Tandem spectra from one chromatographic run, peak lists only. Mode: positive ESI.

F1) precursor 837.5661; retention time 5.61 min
> 33 %	577.5204, 652.5331, 696.5071, 837.5681
8–33 %	651.5415, 694.2966, 696.4860, 752.5156, 752.5491
≤ 8 %	637.5287, 638.5312, 664.4720

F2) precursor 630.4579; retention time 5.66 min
> 33 %	630.4576
≤ 8 %	57.0689, 57.0745, 87.0426, 113.1297, 121.0628, 165.0913, 191.0922, 209.1105, 219.1202, 277.2182, 389.3369, 497.3582, 628.4449

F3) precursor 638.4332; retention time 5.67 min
> 33 %	621.3072, 638.4346
8–33 %	88.1128, 509.1893, 565.2474
≤ 8 %	215.1447, 223.0530, 241.0607, 279.1169, 335.1774, 365.2433, 453.1251, 565.2736

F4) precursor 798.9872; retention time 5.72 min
> 33 %	149.0217, 391.2818
8–33 %	184.0680, 184.0762, 277.2203, 387.2827, 483.3733, 528.2963, 613.5119, 613.5415, 763.5263, 763.5909, 781.5156, 781.5540
≤ 8 %	87.0438, 133.0854, 167.0308, 219.1748, 233.1813, 234.1920, 279.1522, 392.2994, 614.5138, 780.5600

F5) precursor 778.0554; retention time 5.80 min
> 33 %	184.0757
8–33 %	133.0817, 573.4722, 636.5195, 719.5453, 778.0468

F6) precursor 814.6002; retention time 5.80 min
> 33 %	629.5400, 673.5081, 756.5517
8–33 %	184.0737, 628.5449, 631.4755, 672.5048, 755.4630, 780.5571
≤ 8 %	203.1834, 341.3081, 342.3137, 343.3047, 596.3764, 603.5388, 627.5390, 671.5029, 781.5517

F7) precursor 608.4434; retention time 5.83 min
> 33 %	608.4421
≤ 8 %	57.0745, 121.0659, 149.0975, 165.0941, 277.2141

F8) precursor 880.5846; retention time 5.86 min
> 33 %	880.5831
8–33 %	184.0722, 603.5337
≤ 8 %	124.9989, 780.5327, 780.5582, 781.5202, 781.5654, 793.5432, 807.5922, 863.5693

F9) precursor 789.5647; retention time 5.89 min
> 33 %	648.5039
8–33 %	647.5008
≤ 8 %	604.5355

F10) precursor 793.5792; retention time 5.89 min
> 33 %	604.5331
8–33 %	184.0732, 603.5317
≤ 8 %	185.0756, 385.2712, 386.2717, 650.5168, 652.5143, 652.5383, 776.5261, 776.5652

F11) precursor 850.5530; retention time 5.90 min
> 33 %	651.5353, 850.5570
8–33 %	665.5439
≤ 8 %	184.0737, 653.5468, 653.5596, 654.5683, 665.5809, 763.4591, 792.5728, 832.5780

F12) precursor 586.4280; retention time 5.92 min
> 33 %	586.4291
≤ 8 %	57.0733, 121.0653, 135.0866, 191.1057, 233.1873, 277.2138, 409.7340, 465.7930, 467.2990, 584.5742

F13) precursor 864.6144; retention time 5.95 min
> 33 %	806.5664, 864.6229
8–33 %	184.0728

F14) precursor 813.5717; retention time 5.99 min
> 33 %	627.5285, 628.5353
8–33 %	341.3048, 342.3219, 624.5004
≤ 8 %	478.3303, 502.3240, 630.5140, 672.5021, 796.5372, 796.5654

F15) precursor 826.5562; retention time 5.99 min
> 33 %	627.5291, 768.5549
8–33 %	184.0699, 341.2971, 641.5388, 651.5182, 651.5458, 767.4365
≤ 8 %	86.0992, 478.3202, 550.3341, 623.5103, 641.5573, 713.2563, 739.4277, 791.5151, 824.4467

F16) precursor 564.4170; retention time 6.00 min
> 33 %	564.4182
≤ 8 %	57.0718, 121.0654, 233.1883, 277.2142, 277.2325, 389.3455

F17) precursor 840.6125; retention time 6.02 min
> 33 %	655.5532, 782.5633
8–33 %	184.0727, 654.5487
≤ 8 %	600.5000, 651.5303, 653.5496, 823.5165, 823.5491

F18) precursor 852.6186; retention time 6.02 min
> 33 %	794.5701, 852.6105
8–33 %	184.0705, 507.3637, 653.5483, 667.5618, 669.4778, 793.4790
≤ 8 %	171.1021, 218.0179, 227.1256, 397.3161, 409.2614, 411.2653, 489.3710, 501.3763, 501.3994, 502.4057, 507.3925, 531.4214, 651.5250, 661.4697, 666.5519, 667.5276, 671.4850, 672.4890, 673.4977, 689.4985, 695.4737, 707.5273, 765.5401, 792.5558

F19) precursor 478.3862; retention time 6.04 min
> 33 %	88.1136, 478.3896
≤ 8 %	88.0784

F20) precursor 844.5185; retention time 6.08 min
> 33 %	844.5231
8–33 %	785.4534
≤ 8 %	162.9566, 184.0742, 623.4999, 627.5360, 628.5266, 628.5512, 661.4445, 661.4803, 785.4061, 827.5677, 841.8438

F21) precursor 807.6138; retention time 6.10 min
> 33 %	184.0733
8–33 %	185.0762
≤ 8 %	86.0982, 125.0006, 804.9916

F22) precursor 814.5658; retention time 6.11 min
> 33 %	629.5485, 806.5681, 814.5649
8–33 %	184.0717, 673.5172
≤ 8 %	283.2621, 527.3270, 807.5716

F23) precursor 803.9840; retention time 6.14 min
> 33 %	184.0723, 782.5709, 783.5675, 784.5786
8–33 %	599.5016, 745.4617, 783.5934
≤ 8 %	124.9992, 185.0739, 621.4533, 621.4761, 621.4983, 662.5336, 662.5511, 745.4902, 758.5724

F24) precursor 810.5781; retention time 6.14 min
> 33 %	810.5812
8–33 %	184.0733
≤ 8 %	125.0000, 185.0756, 186.0774, 187.0808, 807.9957

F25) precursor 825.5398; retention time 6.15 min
> 33 %	825.5427
8–33 %	385.2754, 386.2698, 527.3002
≤ 8 %	184.0681, 478.3267, 526.2863, 697.4189

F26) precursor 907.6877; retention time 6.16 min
> 33 %	630.5526
8–33 %	629.5459, 806.5623, 808.5629, 890.5811
≤ 8 %	184.0730, 341.3051, 342.3068, 807.5712

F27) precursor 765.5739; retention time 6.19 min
> 33 %	624.5044
8–33 %	580.5361, 623.5005

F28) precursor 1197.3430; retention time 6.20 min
> 33 %	184.0722, 782.5490, 783.5710, 804.5536, 805.5582, 806.5562, 1197.3387
8–33 %	621.4752, 770.5007, 780.5411, 782.5781, 804.5730, 806.5827, 807.5694, 828.5374, 829.5504, 830.5435, 832.5731, 854.5662
≤ 8 %	478.3356, 745.4786, 746.5021, 796.5651, 808.5724, 829.5687, 830.5650

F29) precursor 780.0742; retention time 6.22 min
> 33 %	184.0721, 721.4788, 758.5619, 759.5666, 760.5624
8–33 %	597.4897
≤ 8 %	86.0994, 146.9854, 185.0715, 575.5046, 758.6016

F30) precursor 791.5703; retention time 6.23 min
> 33 %	650.5180, 782.5645
8–33 %	184.0728, 649.5163, 783.5712
≤ 8 %	606.5510, 784.5645

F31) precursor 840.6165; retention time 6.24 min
> 33 %	655.5616, 782.5671
8–33 %	184.0736, 840.6222
≤ 8 %	699.5245, 823.5352

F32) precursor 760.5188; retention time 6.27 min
> 33 %	184.0732
8–33 %	185.0762, 186.0775
≤ 8 %	125.0002, 758.1465

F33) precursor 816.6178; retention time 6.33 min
> 33 %	758.5666
8–33 %	184.0728, 631.5606, 675.5302, 808.5778
≤ 8 %	806.5650

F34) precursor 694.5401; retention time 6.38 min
> 33 %	579.5336, 694.5438
≤ 8 %	295.2621, 677.5184

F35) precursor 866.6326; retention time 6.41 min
> 33 %	808.5803
8–33 %	184.0743, 866.6346
≤ 8 %	626.5205, 680.5909, 681.5799, 767.5426, 783.5593, 806.4969

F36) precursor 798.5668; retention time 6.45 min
> 33 %	184.0723
8–33 %	185.0755, 784.5735
≤ 8 %	186.0743, 385.2744, 391.2928, 552.3521, 657.5239, 790.5530

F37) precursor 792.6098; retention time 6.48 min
> 33 %	184.0730, 651.5311
8–33 %	185.0755
≤ 8 %	186.0778

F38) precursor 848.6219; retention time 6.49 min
> 33 %	790.5708, 848.6093
8–33 %	184.0721, 788.4853
≤ 8 %	364.2548, 608.4998, 748.5164, 749.5210, 749.5506, 790.6212

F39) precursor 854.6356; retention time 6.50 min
> 33 %	796.5786, 854.6408
8–33 %	184.0748
≤ 8 %	199.1317, 323.2918, 491.3575, 493.3696, 509.3953, 663.4724, 669.5503, 669.5776, 671.4214, 671.5003, 679.4767, 795.4540, 795.4911, 837.5065

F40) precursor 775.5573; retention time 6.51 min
> 33 %	775.5472
8–33 %	385.2735, 386.2779, 390.2750, 634.5312
≤ 8 %	121.1035, 171.1127, 184.0713, 185.0770, 197.1372, 292.2998, 293.3049, 387.2760, 388.2798, 388.3027, 391.2809, 464.3264, 465.3032, 508.2680

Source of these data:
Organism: Rattus norvegicus
Treatment: 10 minutes exercise
Material: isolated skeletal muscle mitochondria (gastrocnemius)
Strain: low capacity runner (LCR)
Method: positive mode
Title: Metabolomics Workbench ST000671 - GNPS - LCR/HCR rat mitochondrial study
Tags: Metabolomics Workbench, ST000671, MS analysis
